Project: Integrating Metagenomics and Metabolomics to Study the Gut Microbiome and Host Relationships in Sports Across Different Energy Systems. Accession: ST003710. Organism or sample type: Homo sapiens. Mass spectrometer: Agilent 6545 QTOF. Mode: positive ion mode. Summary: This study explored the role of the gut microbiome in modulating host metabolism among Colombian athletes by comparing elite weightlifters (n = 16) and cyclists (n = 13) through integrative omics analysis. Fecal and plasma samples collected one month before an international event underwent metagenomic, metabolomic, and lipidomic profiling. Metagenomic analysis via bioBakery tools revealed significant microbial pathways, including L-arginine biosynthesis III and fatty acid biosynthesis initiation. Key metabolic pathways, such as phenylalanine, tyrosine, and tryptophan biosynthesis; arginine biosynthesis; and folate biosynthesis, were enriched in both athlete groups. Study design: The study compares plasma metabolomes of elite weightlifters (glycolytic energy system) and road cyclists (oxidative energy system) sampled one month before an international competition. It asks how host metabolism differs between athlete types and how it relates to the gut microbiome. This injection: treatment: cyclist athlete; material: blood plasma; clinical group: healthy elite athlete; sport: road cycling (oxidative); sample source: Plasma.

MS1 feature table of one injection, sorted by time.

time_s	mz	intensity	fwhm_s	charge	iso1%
856	732.606	5.3e3	12	-	-
856	314.270	3.4e3	6	-	-
856	263.237	2.8e3	6	-	-
856	235.206	1.9e3	12	-	-
856	102.954	1.8e3	52	-	-
856	840.487	1.3e3	8	-	-
857	507.367	8.4e3	5	1	36
857	403.358	4.0e3	6	-	-
857	69.070	2.5e3	9	-	-
857	848.594	2.3e3	5	-	-
857	748.578	1.9e3	16	-	-
857	814.571	1.4e3	27	-	-
857	631.483	1.4e3	13	-	-
858	489.356	6.0e3	7	1	42
858	387.312	5.6e3	4	-	-
858	509.382	4.6e3	6	-	-
858	281.248	4.4e3	6	-	-
858	326.306	3.0e3	4	-	-
858	313.275	2.9e3	4	-	-
858	475.378	2.2e3	6	-	-
858	878.481	1.7e3	9	-	-
858	283.264	1.6e3	51	-	-
858	346.009	1.3e3	30	-	-
859	526.431	5.6e3	9	1	30
859	931.496	2.7e3	76	-	-
859	798.630	2.0e3	20	-	-
859	84.946	2.0e3	112	-	-
859	866.498	1.5e3	27	-	-
859	579.501	1.5e3	10	-	-
859	431.391	1.4e3	11	-	-
860	568.428	4.4e3	18	1	55
860	513.356	2.1e3	16	-	-
860	132.102	1.7e3	26	-	-
860	864.505	1.4e3	15	-	-
860	407.336	1.4e3	15	-	-
861	450.319	2.9e3	5	-	-
861	428.337	2.7e3	5	-	-
861	309.204	1.7e3	36	-	-
861	678.506	1.6e3	13	-	-
861	102.091	1.6e3	9	-	-
861	239.149	1.4e3	14	-	-
862	482.406	4.8e3	10	-	-
862	562.423	2.2e3	7	-	-
862	728.587	2.1e3	33	-	-
862	577.484	1.4e3	9	-	-
862	789.557	1.4e3	5	-	-
862	163.076	1.3e3	17	-	-
863	547.520	4.2e3	20	1	50
863	781.614	2.9e3	18	-	-
863	147.081	2.4e3	5	-	-
863	797.588	2.2e3	27	-	-
863	769.557	2.1e3	17	-	-
863	461.324	2.0e3	19	-	-
863	720.587	1.8e3	22	-	-
863	572.454	1.7e3	9	-	-
863	277.216	1.6e3	21	-	-
863	524.453	1.6e3	19	-	-
863	727.571	1.6e3	9	-	-
863	789.666	1.4e3	7	-	-
864	279.232	5.0e3	7	-	-
864	337.202	4.9e3	5	-	-
864	754.572	4.7e3	25	-	-
864	326.163	3.4e3	4	-	-
864	744.554	3.1e3	22	-	-
864	285.137	2.8e3	4	-	-
864	438.380	2.7e3	11	1	34
864	922.464	1.9e3	69	-	-
864	393.321	1.3e3	8	-	-
864	791.623	1.3e3	17	-	-
864	536.165	1.3e3	80	-	-
865	821.589	2.4e3	48	-	-
865	114.091	1.9e3	21	-	-
865	726.560	1.8e3	15	-	-
865	620.495	1.8e3	26	-	-
865	835.662	1.8e3	15	-	-
865	792.640	1.5e3	9	-	-
865	794.514	1.4e3	6	-	-
865	770.510	1.3e3	17	-	-
866	449.363	4.0e3	8	-	-
866	507.367	3.9e3	4	-	-
866	467.374	3.7e3	6	-	-
866	195.123	2.7e3	13	-	-
866	587.513	2.3e3	14	-	-
866	298.366	1.6e3	11	-	-
867	121.028	5.9e3	4	-	-
867	296.128	4.4e3	4	-	-
867	436.189	3.6e3	4	-	-
867	121.040	2.5e3	6	-	-
867	431.352	2.0e3	20	-	-
867	123.117	1.9e3	28	-	-
867	888.519	1.6e3	52	-	-
868	718.574	2.3e3	16	-	-
868	716.564	1.9e3	23	-	-
868	886.530	1.6e3	12	-	-
868	505.349	1.3e3	12	-	-
869	716.518	6.2e3	6	1	35
869	587.425	3.1e3	8	-	-
869	479.333	2.1e3	23	-	-
869	93.956	1.7e3	28	-	-
869	587.457	1.6e3	26	-	-
869	611.364	1.4e3	20	-	-
869	349.295	1.3e3	25	-	-
870	281.248	4.0e3	7	-	-
870	184.088	2.2e3	6	-	-
870	798.620	2.0e3	12	-	-
870	816.640	1.7e3	56	-	-
870	475.378	1.6e3	6	-	-
870	923.493	1.5e3	29	-	-
870	863.508	1.4e3	73	-	-
870	787.535	1.3e3	6	-	-
871	717.590	1.8e3	91	-	-
871	726.547	1.6e3	13	-	-
871	468.390	1.4e3	9	-	-
872	904.478	7.4e3	58	1	69
872	565.413	3.2e3	9	2	74
872	135.117	2.8e3	18	-	-
872	788.554	2.2e3	7	-	-
872	376.319	2.2e3	9	-	-
872	337.330	2.0e3	13	-	-
872	463.340	1.7e3	8	-	-
872	878.469	1.6e3	39	-	-
872	799.603	1.6e3	16	-	-
872	319.299	1.5e3	12	-	-
873	821.640	1.3e3	14	-	-
873	503.377	1.3e3	9	-	-
874	672.490	7.3e3	6	1	31
874	889.528	2.1e3	83	-	-
874	87.937	2.0e3	56	-	-
874	158.154	1.8e3	17	-	-
874	129.018	1.8e3	37	-	-
874	850.667	1.3e3	16	-	-
875	552.404	5.7e3	5	1	37
875	507.273	4.9e3	3	-	-
875	543.398	4.1e3	5	2	43
875	885.500	2.5e3	84	-	-
875	924.488	1.5e3	43	-	-
876	788.667	3.4e3	20	1	39
876	507.368	3.0e3	10	-	-
876	886.507	2.4e3	118	1	58
876	684.563	2.4e3	23	1	57
876	888.523	2.1e3	51	-	-
876	864.490	1.9e3	33	-	-
876	748.611	1.5e3	10	-	-
876	391.357	1.4e3	5	-	-
876	748.570	1.3e3	8	-	-
877	336.327	7.2e3	12	-	-
877	390.314	3.0e3	9	-	-
877	412.295	2.2e3	11	-	-
877	374.303	1.9e3	8	-	-
877	435.347	1.7e3	20	-	-
877	354.338	1.7e3	8	-	-
877	716.564	1.5e3	6	-	-
877	853.557	1.5e3	23	-	-
877	764.592	1.5e3	19	-	-
877	947.470	1.4e3	19	-	-
877	431.392	1.3e3	23	-	-
878	628.463	7.0e3	5	1	52
878	797.452	3.7e3	29	1	51
878	493.389	3.0e3	15	-	-
878	910.511	2.8e3	72	1	51
878	521.385	2.8e3	13	-	-
878	909.513	2.4e3	41	-	-
878	776.565	1.3e3	7	-	-
878	482.407	1.3e3	5	-	-
878	414.762	1.3e3	9	-	-
879	537.414	2.3e3	10	-	-
879	559.398	2.2e3	13	-	-
879	477.357	1.5e3	12	-	-
879	512.417	1.5e3	27	-	-
879	897.457	1.4e3	22	-	-
879	866.498	1.3e3	6	-	-
880	135.044	8.6e3	6	-	-
880	619.484	6.6e3	10	1	44
880	161.096	6.4e3	4	-	-
880	515.372	3.1e3	8	-	-
880	932.501	1.9e3	86	-	-
880	475.377	1.7e3	8	-	-
880	865.530	1.6e3	14	-	-
880	748.529	1.6e3	9	-	-
880	923.463	1.4e3	15	-	-
881	310.311	7.3e3	14	-	-
881	100.957	6.5e3	140	-	-
881	920.455	3.1e3	72	1	59
881	718.577	2.3e3	15	-	-
881	568.478	1.9e3	19	-	-
881	923.068	1.6e3	6	-	-
881	163.075	1.4e3	17	-	-
881	777.469	1.3e3	7	-	-
882	745.558	2.0e3	13	-	-
882	279.093	1.9e3	112	-	-
882	499.371	1.9e3	11	-	-
882	866.530	1.5e3	10	-	-
882	441.319	1.3e3	23	-	-
883	329.248	7.8e3	3	-	-
883	57.935	5.1e3	74	-	-
883	102.091	1.5e3	29	-	-
883	789.681	1.4e3	13	-	-
883	799.568	1.3e3	17	-	-
884	821.530	6.1e3	50	-	-
884	852.553	2.4e3	56	-	-
884	776.522	2.4e3	37	-	-
884	713.500	2.1e3	30	-	-
884	771.573	1.9e3	21	-	-
884	510.453	1.8e3	4	-	-
884	485.357	1.6e3	33	-	-
884	789.559	1.5e3	11	-	-
884	559.472	1.5e3	21	-	-
884	420.319	1.4e3	12	-	-
885	754.574	5.2e3	11	-	-
885	807.631	3.4e3	25	-	-
885	706.539	2.7e3	64	1	61
885	678.553	2.7e3	38	-	-
885	800.671	1.9e3	43	-	-
885	755.613	1.6e3	11	-	-
885	463.341	1.3e3	7	-	-
885	864.508	1.3e3	7	-	-
886	628.376	2.3e3	67	-	-
886	788.349	1.9e3	22	-	-
886	923.485	1.6e3	20	-	-
886	410.349	1.4e3	11	-	-
887	503.411	3.1e3	6	-	-
887	764.591	2.0e3	5	-	-
887	717.557	1.9e3	13	-	-
887	487.342	1.7e3	14	-	-
887	105.034	1.3e3	7	-	-
887	543.431	1.3e3	10	-	-
888	540.412	9.1e3	5	1	28
888	429.374	5.2e3	32	-	-
888	465.218	4.5e3	5	-	-
888	257.248	4.4e3	4	-	-
888	805.608	4.2e3	7	-	-
888	445.368	2.8e3	52	-	-
888	378.299	2.5e3	14	-	-
888	399.250	2.2e3	30	-	-
889	239.238	6.2e3	4	-	-
889	311.164	4.5e3	11	-	-
889	640.537	2.5e3	19	1	62
889	97.102	2.1e3	11	-	-
889	311.314	2.0e3	27	-	-
889	473.363	1.9e3	10	-	-
889	536.167	1.5e3	15	-	-
889	813.543	1.4e3	7	-	-
890	379.227	8.4e3	4	1	27
890	836.238	1.6e3	29	-	-
890	757.665	1.3e3	11	-	-
890	864.517	1.3e3	9	-	-
891	59.931	2.2e3	30	-	-
891	121.072	1.8e3	60	-	-
891	812.730	1.6e3	8	-	-
891	898.468	1.5e3	13	-	-
891	556.441	1.3e3	12	-	-
891	904.526	1.3e3	5	-	-
891	944.464	1.3e3	10	-	-
892	509.382	6.6e3	5	-	-
892	444.348	4.0e3	4	-	-
892	517.389	2.5e3	32	-	-
892	886.498	2.4e3	10	-	-
892	503.377	1.9e3	10	-	-
892	499.377	1.8e3	9	-	-
892	902.482	1.7e3	49	-	-
892	93.956	1.4e3	11	-	-
893	250.086	7.1e3	4	-	-
893	414.432	3.8e3	5	-	-
893	536.469	3.6e3	4	-	-
893	232.076	3.6e3	4	-	-
893	909.507	2.3e3	64	-	-
893	704.522	2.0e3	39	-	-
893	141.114	1.9e3	76	-	-
893	470.421	1.8e3	13	-	-
893	878.474	1.7e3	15	-	-
893	496.422	1.5e3	4	-	-
893	948.469	1.4e3	43	-	-
893	740.558	1.4e3	32	-	-
893	863.506	1.4e3	21	-	-
894	574.387	4.3e3	6	1	55
894	119.086	3.0e3	7	-	-
894	195.122	2.3e3	5	-	-
894	800.615	1.8e3	41	-	-
894	890.520	1.8e3	15	-	-
894	947.471	1.4e3	6	-	-
895	930.493	4.8e3	59	-	-
895	104.107	1.6e3	13	-	-
895	865.524	1.6e3	20	-	-
895	864.487	1.6e3	18	-	-
895	854.464	1.6e3	53	-	-
895	627.536	1.5e3	82	-	-
895	158.154	1.4e3	15	-	-
895	748.582	1.4e3	13	-	-
895	277.216	1.4e3	26	-	-
896	733.609	5.0e3	50	-	-
896	812.547	2.2e3	18	1	71
896	473.364	2.0e3	6	-	-
896	850.667	1.5e3	20	-	-
896	840.489	1.5e3	15	-	-
897	746.570	5.7e3	67	-	-
897	467.374	5.1e3	5	-	-
897	596.511	3.2e3	15	-	-
897	770.514	2.9e3	29	-	-
897	354.338	2.6e3	9	-	-
897	425.364	1.9e3	33	-	-
897	376.320	1.7e3	9	-	-
897	520.436	1.5e3	34	-	-
898	452.359	8.9e3	5	1	36
898	774.565	4.7e3	38	-	-
898	407.336	3.0e3	26	-	-
899	822.593	2.5e3	30	-	-
899	773.651	2.3e3	46	-	-
899	836.665	1.9e3	48	-	-
899	888.489	1.5e3	5	-	-
899	791.624	1.5e3	28	-	-
899	757.680	1.4e3	8	-	-
900	766.534	4.3e3	9	-	-
900	946.469	1.9e3	68	-	-
900	872.545	1.5e3	19	-	-
900	776.604	1.3e3	18	-	-
901	557.382	2.3e3	21	-	-
901	890.495	1.7e3	12	-	-
901	105.034	1.5e3	5	-	-
902	270.279	2.3e3	8	-	-
902	98.972	1.9e3	41	-	-
902	733.659	1.6e3	12	-	-
902	283.263	1.5e3	10	-	-
902	163.076	1.4e3	9	-	-
903	501.394	3.7e3	9	-	-
903	724.528	3.5e3	40	-	-
903	541.388	2.7e3	6	-	-
903	363.312	2.6e3	9	-	-
903	731.658	2.0e3	7	-	-
904	408.333	7.5e3	5	-	-
904	775.570	3.3e3	34	-	-
904	339.272	2.7e3	4	-	-
904	475.341	2.5e3	4	-	-
904	402.358	2.2e3	106	-	-
904	531.367	2.0e3	19	-	-
904	601.478	1.9e3	23	-	-
904	751.548	1.7e3	10	-	-
904	302.019	1.5e3	20	-	-
904	599.466	1.5e3	12	-	-
904	478.352	1.4e3	18	-	-
905	123.117	8.4e3	4	-	-
905	71.086	6.5e3	5	-	-
905	97.101	6.2e3	5	-	-
905	83.086	6.0e3	5	-	-
905	221.227	6.0e3	4	-	-
905	81.070	5.9e3	5	-	-
905	406.329	5.4e3	7	-	-
905	137.133	5.4e3	4	-	-
905	507.273	3.6e3	7	-	-
905	690.536	3.6e3	4	-	-
905	487.340	3.4e3	6	-	-
905	515.373	3.4e3	7	-	-
905	559.398	3.4e3	9	-	-
905	519.405	3.3e3	12	-	-
905	69.070	3.1e3	9	-	-
905	433.211	3.1e3	4	-	-
905	552.484	3.0e3	17	-	-
905	491.372	3.0e3	36	-	-
905	463.341	3.0e3	10	-	-
905	561.488	2.6e3	25	-	-
905	545.387	2.5e3	5	-	-
905	535.134	2.3e3	4	-	-
905	55.055	2.1e3	5	-	-
905	579.499	2.1e3	33	-	-
905	475.378	2.0e3	35	-	-
905	633.471	1.9e3	15	-	-
905	600.470	1.8e3	6	-	-
906	354.338	8.3e3	6	-	-
906	57.070	7.3e3	5	-	-
906	533.382	7.0e3	5	-	-
906	279.233	6.8e3	7	-	-
906	489.356	3.8e3	11	-	-
906	441.299	3.8e3	9	-	-
906	337.311	3.2e3	4	-	-
906	319.300	3.1e3	10	-	-
906	572.888	1.7e3	4	-	-
906	731.539	1.5e3	9	-	-
906	419.352	1.5e3	7	-	-
906	441.320	1.4e3	9	-	-
906	193.158	1.3e3	8	-	-
906	628.541	1.3e3	8	-	-
907	619.492	6.5e3	11	1	39
907	395.363	3.3e3	7	-	-
907	578.419	2.4e3	6	-	-
907	543.401	1.9e3	10	-	-
907	771.521	1.6e3	11	-	-
908	535.398	7.1e3	7	1	45
908	281.248	6.7e3	6	-	-
908	754.574	6.2e3	31	1	56
908	339.163	6.1e3	5	-	-
908	263.238	5.5e3	4	-	-
908	798.599	4.0e3	44	-	-
908	823.533	3.5e3	43	-	-
908	597.511	2.6e3	20	-	-
908	449.363	2.6e3	21	-	-
908	764.598	2.2e3	20	-	-
908	789.559	2.1e3	8	-	-
908	577.483	1.9e3	47	-	-
908	788.723	1.6e3	10	-	-
908	553.487	1.5e3	14	-	-
908	840.639	1.3e3	25	-	-
